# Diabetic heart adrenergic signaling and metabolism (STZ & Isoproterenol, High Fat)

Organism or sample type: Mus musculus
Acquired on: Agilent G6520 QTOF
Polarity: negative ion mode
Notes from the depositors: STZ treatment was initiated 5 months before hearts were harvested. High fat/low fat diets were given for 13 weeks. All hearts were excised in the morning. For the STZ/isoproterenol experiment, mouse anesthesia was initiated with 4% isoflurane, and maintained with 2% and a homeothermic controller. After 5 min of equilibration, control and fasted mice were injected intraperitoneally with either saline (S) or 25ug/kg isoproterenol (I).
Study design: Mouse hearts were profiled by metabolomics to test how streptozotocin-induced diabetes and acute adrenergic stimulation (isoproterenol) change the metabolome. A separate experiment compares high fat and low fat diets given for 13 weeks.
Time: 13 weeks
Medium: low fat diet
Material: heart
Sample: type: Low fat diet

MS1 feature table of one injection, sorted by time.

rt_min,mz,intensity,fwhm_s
27.08,1123.008,1.4e3,8
27.08,1107.622,1.4e3,16
27.08,1107.500,1.4e3,24
27.08,1069.245,9.9e2,5
27.08,465.263,9.4e2,11
27.08,253.203,9.3e2,12
27.08,1000.103,8.6e2,6
27.08,329.228,7.7e2,9
27.09,998.550,1.9e3,7
27.09,1107.373,1.3e3,14
27.09,998.776,1.1e3,18
27.09,1123.874,1.1e3,10
27.09,1107.739,1.0e3,11
27.09,423.024,9.5e2,12
27.09,445.108,9.0e2,9
27.09,459.001,8.8e2,11
27.09,335.884,7.9e2,46
27.11,480.948,2.1e3,9
27.11,998.331,1.7e3,10
27.11,544.941,1.4e3,8
27.11,567.262,1.0e3,10
27.11,1085.113,9.3e2,20
27.11,390.236,7.8e2,19
27.11,241.200,7.4e2,15
27.11,667.296,7.4e2,12
27.13,1123.632,2.0e3,21
27.13,1123.886,1.1e3,12
27.13,274.865,7.9e2,32
27.14,522.085,2.2e3,22
27.14,461.259,1.6e3,9
27.14,156.938,8.5e2,28
27.16,530.943,1.2e3,8
27.16,984.104,1.1e3,17
27.16,746.477,9.6e2,11
27.16,593.286,7.8e2,23
27.18,523.082,1.2e3,22
27.18,385.044,8.8e2,11
27.18,594.936,7.7e2,11
27.18,138.930,7.3e2,9
27.19,619.272,3.0e3,9
27.21,643.293,3.7e3,10
27.21,434.268,8.7e2,20
27.21,289.048,8.7e2,6
27.21,595.263,8.3e2,5
27.21,1085.502,7.9e2,9
27.21,898.506,7.6e2,10
27.23,998.562,1.3e3,13
27.23,383.049,9.6e2,13
27.23,277.202,9.5e2,7
27.23,1107.378,9.0e2,6
27.24,253.202,1.6e3,18
27.24,309.157,1.3e3,11
27.24,297.137,1.2e3,9
27.24,353.185,9.2e2,7
27.24,501.247,7.4e2,14
27.28,433.265,1.8e3,9
27.28,645.307,9.7e2,15
27.29,360.104,9.8e2,14
27.29,620.293,7.6e2,10
27.31,311.152,3.6e3,10
27.31,396.848,7.4e2,11
27.33,303.216,2.7e3,13
27.33,359.100,2.2e3,16
27.33,433.273,1.7e3,11
27.33,289.044,1.0e3,14
27.33,938.964,8.7e2,62
27.33,526.268,7.5e2,23
27.34,327.215,3.3e3,15
27.34,241.203,2.7e3,11
27.34,260.906,1.0e3,17
27.34,269.226,8.5e2,10
27.34,349.185,8.2e2,8
27.34,604.296,7.6e2,11
27.36,628.300,9.1e2,12
27.38,524.257,3.6e3,12
27.38,543.076,3.6e3,19
27.38,517.117,1.1e3,14
27.38,530.282,8.0e2,22
27.39,579.052,2.4e3,21
27.39,329.233,2.0e3,16
27.39,337.186,1.5e3,13
27.39,449.266,8.1e2,7
27.39,501.252,8.1e2,10
27.41,307.179,1.6e3,14
27.41,487.059,1.4e3,14
27.41,305.231,1.4e3,14
27.41,407.256,1.3e3,35
27.41,447.251,1.1e3,28
27.41,569.071,9.0e2,21
27.41,500.254,8.8e2,9
27.41,846.507,8.7e2,7
27.41,247.031,8.4e2,15
27.43,427.117,1.9e3,15
27.43,391.264,1.5e3,8
27.43,337.190,1.4e3,8
27.44,445.110,3.5e3,16
27.44,599.293,2.9e3,14
27.44,556.299,1.6e3,12
27.44,593.103,1.4e3,16
27.44,463.096,9.5e2,17
27.44,435.242,9.1e2,18
27.44,381.213,8.8e2,12
27.46,603.936,1.5e3,96
27.46,469.257,7.4e2,9
27.48,339.182,2.0e3,13
27.48,409.218,1.3e3,16
27.48,539.119,9.0e2,17
27.49,807.959,2.2e3,136
27.49,461.252,1.0e3,9
27.49,171.126,9.0e2,8
27.49,480.152,7.4e2,6
27.51,480.284,1.0e3,17
27.51,452.257,9.7e2,15
27.53,269.234,1.9e3,13
27.53,619.298,1.4e3,19
27.53,351.202,1.1e3,11
27.53,307.246,1.1e3,21
27.53,330.959,9.8e2,51
27.54,395.227,1.1e3,5
27.54,593.109,8.7e2,6
27.54,176.887,8.6e2,14
27.56,738.472,8.8e2,12
27.56,600.212,8.6e2,8
27.56,653.069,8.3e2,18
27.58,321.192,1.6e3,14
27.58,325.016,9.3e2,14
27.58,478.269,8.6e2,13
27.58,466.108,8.4e2,26
27.61,194.896,3.3e3,67
27.61,792.541,9.4e2,8
27.61,396.846,8.5e2,11
27.61,557.433,7.8e2,33
27.62,713.155,1.9e3,11
27.64,832.520,1.1e3,16
27.64,834.503,8.2e2,9
27.66,789.967,7.9e2,17
27.66,480.161,7.8e2,7
27.67,210.921,1.3e3,11
27.67,289.042,9.6e2,39
27.67,214.902,8.9e2,32
27.67,623.311,8.4e2,16
27.71,262.991,1.5e3,64
27.71,433.274,1.2e3,44
27.71,330.902,8.2e2,29
27.71,711.911,7.6e2,76
27.72,309.264,2.6e3,19
27.72,959.937,1.2e3,91
27.72,325.012,1.0e3,8
27.72,833.528,8.8e2,13
27.72,174.946,8.1e2,19
27.72,486.234,7.4e2,37
27.76,481.155,9.0e2,13
27.76,463.273,7.4e2,11
27.77,897.470,2.4e3,20
27.77,872.528,1.4e3,8
27.77,227.188,1.0e3,122
27.79,485.229,2.8e3,25
27.79,584.332,1.3e3,17
27.79,448.228,1.1e3,16
27.81,479.154,3.3e3,15
27.81,809.501,1.3e3,9
27.81,437.255,9.5e2,24
27.82,898.459,1.4e3,11
27.82,174.945,7.6e2,32
27.82,814.511,7.6e2,41
27.82,739.483,7.4e2,10
27.84,519.093,2.3e3,14
27.84,828.958,1.5e3,193
27.86,325.014,1.4e3,16
27.86,660.173,1.1e3,28
27.86,789.952,7.4e2,18
27.87,808.490,2.0e3,39
27.87,832.522,1.5e3,11
27.87,848.503,1.5e3,55
27.87,462.240,1.3e3,8
27.87,673.454,1.1e3,29
27.89,480.288,2.1e3,30
27.89,860.506,1.7e3,67
27.89,465.108,1.4e3,12
27.89,890.521,1.0e3,61
27.91,866.539,1.1e3,39
27.91,834.504,1.0e3,24
27.91,445.203,8.6e2,6
27.91,793.537,8.0e2,34
27.92,393.224,1.8e3,21
27.92,796.518,1.3e3,29
27.92,247.029,9.3e2,32
27.92,447.251,7.9e2,10
27.94,1112.945,9.6e2,45
27.97,847.505,2.4e3,35
27.97,791.507,2.2e3,73
27.97,947.469,1.7e3,29
27.97,833.537,1.0e3,6
27.97,873.509,9.1e2,24
27.97,152.985,8.4e2,40
27.99,176.034,1.2e3,100
27.99,575.093,1.1e3,25
27.99,247.031,1.0e3,40
27.99,946.457,8.6e2,34
27.99,285.085,8.5e2,32
